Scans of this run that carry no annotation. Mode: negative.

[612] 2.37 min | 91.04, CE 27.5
[
> 58.98,569
> 71.01,894
> 89.01,359
> 91.02,9999
]

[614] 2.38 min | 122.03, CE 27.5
[
> 78.01,956
> 121.95,9999
]

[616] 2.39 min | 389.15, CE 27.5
[
> 233.04,2286
> 245.00,487
> 263.03,2239
> 265.17,939
> 277.05,1203
> 289.10,940
> 307.04,6762
> 308.16,1365
> 309.12,9999
> 310.15,1443
]

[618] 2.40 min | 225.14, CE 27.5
[
> 81.03,1410
> 82.93,9999
> 124.99,928
> 143.10,2212
> 180.98,416
> 192.03,311
> 207.04,4609
> 208.17,709
> 209.07,535
> 225.04,215
]

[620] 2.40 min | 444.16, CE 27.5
[
> 190.09,304
> 192.02,1987
> 206.95,1030
> 235.95,203
> 283.04,416
> 383.08,3137
> 400.14,9999
> 401.08,325
> 426.97,6186
> 428.10,237
]

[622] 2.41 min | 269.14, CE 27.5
[
> 131.02,4135
> 175.93,434
> 181.14,380
> 194.00,917
> 207.06,1008
> 225.10,4084
> 241.01,754
> 250.99,9999
> 252.06,677
> 255.02,554
]

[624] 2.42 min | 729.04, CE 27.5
[
> 407.21,1798
> 474.29,1822
> 504.11,7099
> 505.07,2871
> 698.17,2605
> 704.91,2435
> 710.61,8466
> 711.44,6323
> 719.83,9999
> 720.43,5912
]

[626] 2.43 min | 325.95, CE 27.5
[
> 194.12,4233
> 206.09,217
> 265.03,212
> 282.03,9999
> 283.11,293
> 307.18,303
> 308.06,270
]

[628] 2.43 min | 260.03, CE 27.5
[
> 83.94,208
> 130.97,9999
]

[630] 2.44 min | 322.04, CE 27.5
[
> 159.93,9999
> 161.00,909
]

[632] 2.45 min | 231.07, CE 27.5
[
> 73.89,7636
> 156.05,9999
> 156.91,246
> 187.09,616
> 188.17,387
]

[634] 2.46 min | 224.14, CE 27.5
[
> 83.06,257
> 192.08,9999
]

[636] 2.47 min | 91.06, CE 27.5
[
> 58.97,592
> 70.95,906
> 88.94,389
> 91.00,9999
]

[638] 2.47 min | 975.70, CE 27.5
[
> 713.30,4650
> 753.00,5610
> 863.50,8153
> 930.39,7553
> 931.21,6127
> 938.27,4582
> 945.23,6157
> 956.57,8622
> 957.72,9999
> 959.35,8359
]

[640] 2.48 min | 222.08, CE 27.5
[
> 74.00,512
> 86.01,1788
> 147.03,5693
> 148.08,320
> 159.95,9999
> 161.02,876
> 177.04,362
> 178.01,366
> 204.06,4812
> 205.13,443
]

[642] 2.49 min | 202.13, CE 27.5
[
> 113.97,801
> 130.01,2571
> 140.09,651
> 158.02,9999
> 159.15,899
> 184.06,322
> 202.09,240
]

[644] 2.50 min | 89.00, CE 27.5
[
> 88.97,9999
]

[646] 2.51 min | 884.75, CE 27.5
[
> 755.93,450
> 756.79,518
> 764.56,3257
> 765.34,918
> 769.27,232
> 773.44,9999
> 774.14,7655
> 853.13,486
> 865.48,1371
> 866.67,831
]

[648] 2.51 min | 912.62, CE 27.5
[
> 792.42,865
> 793.13,1251
> 801.39,9999
> 802.04,7812
> 803.06,494
> 880.75,235
]

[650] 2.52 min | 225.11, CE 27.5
[
> 80.92,1230
> 82.98,9999
> 124.95,992
> 143.04,2223
> 178.09,471
> 179.97,731
> 181.07,570
> 192.06,2071
> 194.02,765
> 207.13,6176
]

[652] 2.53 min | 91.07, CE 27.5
[
> 58.99,475
> 70.85,645
> 88.98,450
> 90.95,9999
]

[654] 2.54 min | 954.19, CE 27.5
[
> 718.38,726
> 719.41,532
> 840.18,802
> 888.35,1483
> 896.65,2163
> 897.61,976
> 927.88,1031
> 928.60,611
> 936.37,9999
> 937.16,8183
]

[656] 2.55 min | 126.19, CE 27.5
[
> 125.01,967
> 126.04,9999
]

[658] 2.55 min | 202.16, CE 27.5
[
> 114.05,546
> 129.93,3471
> 140.07,359
> 156.97,469
> 158.04,9999
> 159.01,1848
> 173.01,328
> 183.03,581
> 183.96,642
> 202.11,323
]

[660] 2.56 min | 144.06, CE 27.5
[
> 143.02,1427
> 143.98,9999
]

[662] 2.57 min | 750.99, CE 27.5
[
> 407.14,2076
> 504.13,6415
> 505.28,2293
> 720.10,5405
> 726.95,1586
> 727.63,3823
> 729.06,2473
> 732.96,9999
> 733.92,2289
> 741.96,9511
]

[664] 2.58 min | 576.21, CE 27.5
[
> 355.10,228
> 414.13,448
> 500.10,358
> 517.26,352
> 559.05,9999
> 560.17,648
]

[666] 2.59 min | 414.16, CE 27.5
[
> 190.04,1562
> 294.08,331
> 341.09,4087
> 342.17,423
> 352.24,429
> 353.14,2505
> 370.15,358
> 396.09,2413
> 397.01,9999
> 398.14,624
]

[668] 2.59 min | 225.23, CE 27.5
[
> 80.96,1771
> 83.01,9999
> 84.11,532
> 124.97,750
> 142.94,1911
> 180.96,279
> 192.01,734
> 207.13,4787
> 208.13,538
> 209.09,925
]

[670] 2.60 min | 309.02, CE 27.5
[
> 264.99,9999
> 266.08,389
]

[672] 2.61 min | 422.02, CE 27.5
[
> 334.04,686
> 378.02,3154
> 405.00,9999
> 406.07,264
]

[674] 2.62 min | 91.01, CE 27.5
[
> 58.90,782
> 70.87,809
> 88.87,288
> 90.87,9999
]

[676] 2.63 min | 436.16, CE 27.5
[
> 282.05,207
> 341.11,809
> 360.06,788
> 363.18,330
> 377.02,919
> 378.06,308
> 419.07,9999
> 420.18,2287
]

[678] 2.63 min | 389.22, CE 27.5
[
> 194.98,339
> 233.09,307
> 245.10,654
> 248.05,763
> 263.09,3471
> 264.17,523
> 289.06,1488
> 307.04,9999
> 308.09,1686
> 309.11,462
]

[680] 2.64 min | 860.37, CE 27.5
[
> 444.14,3293
> 826.98,2406
> 828.30,6171
> 836.71,6039
> 841.25,2597
> 842.09,9574
> 843.09,9999
> 844.16,3938
> 849.54,4162
> 850.22,3381
]

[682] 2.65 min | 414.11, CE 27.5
[
> 190.11,1794
> 293.15,392
> 341.08,4738
> 342.16,410
> 353.07,3259
> 354.13,512
> 355.07,590
> 396.17,1675
> 397.11,9999
> 398.02,848
]

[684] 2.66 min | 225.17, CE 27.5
[
> 80.95,1442
> 82.99,9999
> 84.04,410
> 124.99,981
> 143.07,2595
> 181.01,233
> 192.05,481
> 207.04,5336
> 208.16,464
> 209.21,601
]

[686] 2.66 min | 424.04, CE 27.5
[
> 335.03,226
> 379.11,1250
> 380.12,373
> 405.31,344
> 406.11,4301
> 407.08,9999
]

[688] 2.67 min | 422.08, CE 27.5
[
> 334.13,615
> 378.07,3349
> 404.95,9999
]

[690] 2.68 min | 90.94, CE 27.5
[
> 58.95,582
> 70.95,748
> 88.87,538
> 91.04,9999
]

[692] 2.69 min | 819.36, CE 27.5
[
> 601.39,1271
> 602.46,619
> 621.41,449
> 730.44,1849
> 731.41,421
> 757.30,726
> 775.48,891
> 786.93,433
> 801.34,9999
> 802.50,3200
]

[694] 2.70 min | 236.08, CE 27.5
[
> 87.90,9999
> 117.95,209
> 146.95,8324
> 148.18,208
> 163.98,3672
> 173.97,224
> 175.09,258
> 192.02,2610
> 218.06,444
> 220.16,405
]

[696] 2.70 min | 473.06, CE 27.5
[
> 236.03,9999
]

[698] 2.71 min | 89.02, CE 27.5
[
> 58.92,84
> 88.91,9999
]

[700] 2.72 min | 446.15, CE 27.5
[
> 334.21,630
> 364.20,1457
> 366.15,9999
> 367.20,1684
> 429.07,269
]

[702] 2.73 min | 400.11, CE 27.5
[
> 190.07,851
> 192.08,3723
> 207.03,1511
> 383.06,9999
]

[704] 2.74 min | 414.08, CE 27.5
[
> 282.06,364
> 338.12,3620
> 355.02,9999
> 396.24,627
> 397.11,310
]

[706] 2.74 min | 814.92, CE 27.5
[
> 282.08,248
> 294.13,244
> 338.14,3303
> 355.15,1459
> 383.09,907
> 400.15,9999
> 414.09,9252
> 775.82,241
> 797.71,217
> 805.20,259
]

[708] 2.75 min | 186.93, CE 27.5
[
> 79.82,2759
> 80.87,2369
> 106.95,4045
> 108.07,181
> 125.07,82
> 186.97,9999
]

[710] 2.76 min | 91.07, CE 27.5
[
> 59.00,421
> 70.96,801
> 88.96,352
> 90.88,9999
]

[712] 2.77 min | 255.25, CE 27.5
[
> 153.18,1684
> 171.09,1505
> 182.78,1484
> 210.30,2132
> 211.19,2073
> 212.15,1446
> 226.15,1986
> 236.80,6684
> 237.87,2450
> 255.41,9999
]

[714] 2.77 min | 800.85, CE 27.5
[
> 383.11,677
> 400.22,9999
> 782.02,217
> 783.23,274
> 784.00,276
]

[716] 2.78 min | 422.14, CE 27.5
[
> 287.13,339
> 378.10,268
> 405.10,9999
> 406.12,979
]

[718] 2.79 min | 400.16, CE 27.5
[
> 146.06,258
> 190.03,2074
> 192.00,9999
> 206.95,4123
> 383.18,8500
]

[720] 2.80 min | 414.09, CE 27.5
[
> 337.49,966
> 338.11,2910
> 341.19,897
> 353.16,607
> 355.06,9999
> 355.99,423
> 369.16,378
> 370.14,385
> 396.07,868
> 397.02,1450
]

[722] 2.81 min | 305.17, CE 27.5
[
> 164.99,543
> 179.94,942
> 218.03,958
> 227.09,262
> 261.02,9999
> 262.03,1388
]

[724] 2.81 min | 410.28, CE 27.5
[
> 127.89,2270
> 219.20,1183
> 263.14,4074
> 264.19,885
> 281.18,9999
> 282.27,1395
> 348.24,553
> 366.10,942
> 392.22,9931
> 393.18,2203
]

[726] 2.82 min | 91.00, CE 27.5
[
> 58.99,619
> 70.96,745
> 88.97,362
> 90.90,9999
]

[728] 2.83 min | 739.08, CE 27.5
[
> 646.09,1046
> 699.16,2459
> 708.18,9999
> 708.97,1555
> 710.32,1079
> 716.89,701
> 717.54,606
> 721.06,9867
> 721.89,1204
> 729.97,5615
]

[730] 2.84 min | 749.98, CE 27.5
[
> 635.05,934
> 657.06,1296
> 666.38,1135
> 719.07,8041
> 719.86,1016
> 728.16,9999
> 728.93,1610
> 731.35,1038
> 732.25,944
> 740.83,1605
]

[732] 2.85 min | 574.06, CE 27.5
[
> 352.21,9999
]

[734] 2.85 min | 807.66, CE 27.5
[
> 539.33,5746
> 540.40,2705
> 619.33,2939
> 637.16,4065
> 638.24,1440
> 670.92,1444
> 758.19,2146
> 789.28,1539
> 790.19,3064
> 798.52,9999
]

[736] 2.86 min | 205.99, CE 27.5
[
> 161.45,3022
> 162.09,9999
]

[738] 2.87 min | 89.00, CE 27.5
[
> 88.16,647
> 88.94,9999
]

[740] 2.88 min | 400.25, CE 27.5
[
> 189.92,2649
> 192.11,9999
> 192.97,726
> 206.97,4768
> 300.25,4943
> 354.99,924
> 381.26,1094
> 382.47,1809
> 383.09,8910
> 384.17,1066
]

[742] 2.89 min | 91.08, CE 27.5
[
> 59.01,460
> 70.94,885
> 89.01,298
> 91.01,9999
]

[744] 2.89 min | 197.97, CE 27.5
[
> 181.01,9999
]

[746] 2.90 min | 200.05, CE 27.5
[
> 181.94,1744
> 183.09,9999
]

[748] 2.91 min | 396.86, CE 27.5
[
> 181.08,272
> 198.19,9999
]

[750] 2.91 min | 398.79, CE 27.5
[
> 197.95,9999
> 198.99,9931
> 200.03,895
]

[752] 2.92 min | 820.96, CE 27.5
[
> 421.09,1887
> 422.17,490
> 423.13,1205
> 620.03,9999
> 621.01,3012
> 621.95,7729
]

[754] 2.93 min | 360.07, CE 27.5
[
> 198.07,2192
> 240.03,208
> 270.03,9999
> 299.99,469
> 312.01,4829
> 341.98,430
]

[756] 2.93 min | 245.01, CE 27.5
[
> 201.01,9999
]

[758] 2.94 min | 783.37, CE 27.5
[
> 255.13,420
> 482.31,4350
> 483.36,568
> 536.86,235
> 735.42,898
> 753.47,9999
> 754.51,1525
> 765.34,3530
> 766.40,605
]

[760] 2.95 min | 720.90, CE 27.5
[
> 269.98,2356
> 294.12,315
> 312.11,984
> 360.17,9999
]

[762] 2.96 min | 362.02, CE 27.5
[
> 198.00,759
> 199.01,918
> 200.04,2392
> 270.18,2193
> 271.12,6352
> 271.99,9999
> 301.98,634
> 313.08,2925
> 314.08,5629
> 344.05,732
]

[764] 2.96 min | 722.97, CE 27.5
[
> 270.04,2224
> 271.02,513
> 312.07,721
> 313.18,208
> 360.04,9999
> 361.07,3562
> 362.00,356
> 709.72,315
]

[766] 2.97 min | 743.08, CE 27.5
[
> 270.05,417
> 292.02,511
> 359.96,547
> 491.08,748
> 563.01,1623
> 580.99,4077
> 582.19,491
> 652.32,950
> 653.01,9999
> 654.15,691
]

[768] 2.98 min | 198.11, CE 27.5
[
> 72.00,233
> 165.05,490
> 180.93,9999
> 182.09,876
]

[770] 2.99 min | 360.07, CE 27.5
[
> 198.08,2347
> 269.99,9999
> 282.07,280
> 300.00,577
> 312.01,3977
> 324.10,817
> 342.04,687
]

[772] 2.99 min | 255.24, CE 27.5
[
> 210.96,685
> 212.05,3210
> 213.18,392
> 237.22,281
> 240.09,9999
> 241.12,1254
> 255.17,1209
]

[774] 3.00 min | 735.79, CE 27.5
[
> 270.03,1930
> 294.03,304
> 312.09,911
> 359.99,9999
> 624.35,279
]

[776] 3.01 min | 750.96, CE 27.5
[
> 255.07,3730
> 375.12,9999
]

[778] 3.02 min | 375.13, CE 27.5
[
> 241.07,240
> 255.03,9999
]

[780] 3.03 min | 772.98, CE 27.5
[
> 396.52,250
> 397.25,1949
> 456.65,282
> 457.26,601
> 533.17,1588
> 535.26,515
> 543.33,269
> 653.11,9999
> 655.13,383
> 753.29,351
]

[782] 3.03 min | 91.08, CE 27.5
[
> 59.03,577
> 71.00,779
> 88.96,452
> 90.91,9999
]

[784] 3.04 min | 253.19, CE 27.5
[
> 73.89,1239
> 112.97,549
> 120.96,570
> 130.95,9999
> 132.05,561
> 178.00,1428
> 179.02,547
> 209.16,4338
> 210.15,1011
> 235.11,455
]

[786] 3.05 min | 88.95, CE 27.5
[
> 88.96,9999
]

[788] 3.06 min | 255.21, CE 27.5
[
> 211.30,4406
> 212.09,9999
> 212.97,1305
> 222.70,866
> 226.96,877
> 236.31,1687
> 237.12,2917
> 240.08,8852
> 241.06,1189
> 255.16,1597
]

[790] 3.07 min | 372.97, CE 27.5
[
> 241.05,9999
> 243.02,1337
> 255.08,6669
> 256.95,697
> 283.15,1733
> 285.13,1089
> 327.20,456
> 328.23,214
> 354.10,293
> 355.06,751
]

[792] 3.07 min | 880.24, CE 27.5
[
> 821.26,342
> 836.21,2605
> 837.01,589
> 843.22,1437
> 843.93,263
> 849.13,455
> 858.13,9999
> 859.01,2898
> 865.15,2754
> 866.18,454
]

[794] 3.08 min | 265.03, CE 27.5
[
> 152.01,327
> 193.96,9999
> 194.96,1160
> 205.93,1335
> 223.03,469
> 236.98,300
]

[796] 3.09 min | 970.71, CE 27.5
[
> 349.28,804
> 737.11,4692
> 746.20,841
> 777.71,783
> 785.94,3266
> 786.68,2939
> 951.88,6742
> 952.52,9999
> 953.34,7489
> 961.00,2558
]

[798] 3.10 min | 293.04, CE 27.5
[
> 213.13,274
> 248.98,9999
> 250.03,1185
]

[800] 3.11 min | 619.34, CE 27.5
[
> 208.00,1616
> 211.07,1581
> 226.07,2147
> 357.23,1189
> 448.33,1770
> 504.33,3784
> 505.23,2439
> 575.37,9999
> 576.38,3383
> 601.25,2771
]

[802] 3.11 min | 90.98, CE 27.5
[
> 58.96,655
> 71.05,732
> 88.92,462
> 91.02,9999
]

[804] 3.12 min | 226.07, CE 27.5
[
> 124.98,267
> 180.96,9999
> 181.94,3559
> 182.96,339
]

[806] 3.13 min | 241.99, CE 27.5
[
> 225.03,9999
]

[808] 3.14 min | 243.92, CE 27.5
[
> 226.95,9999
]

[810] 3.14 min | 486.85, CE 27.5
[
> 225.03,631
> 226.93,498
> 241.92,9999
> 243.00,1000
> 244.05,8744
]

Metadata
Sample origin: Rattus norvegicus
Mass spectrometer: Thermo Q Exactive Orbitrap
Material: brain tissue
Method: negative mode, reversed phase C18-PFP
Sample: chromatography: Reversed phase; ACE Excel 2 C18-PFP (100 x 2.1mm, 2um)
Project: Cocaine administration and withdrawal
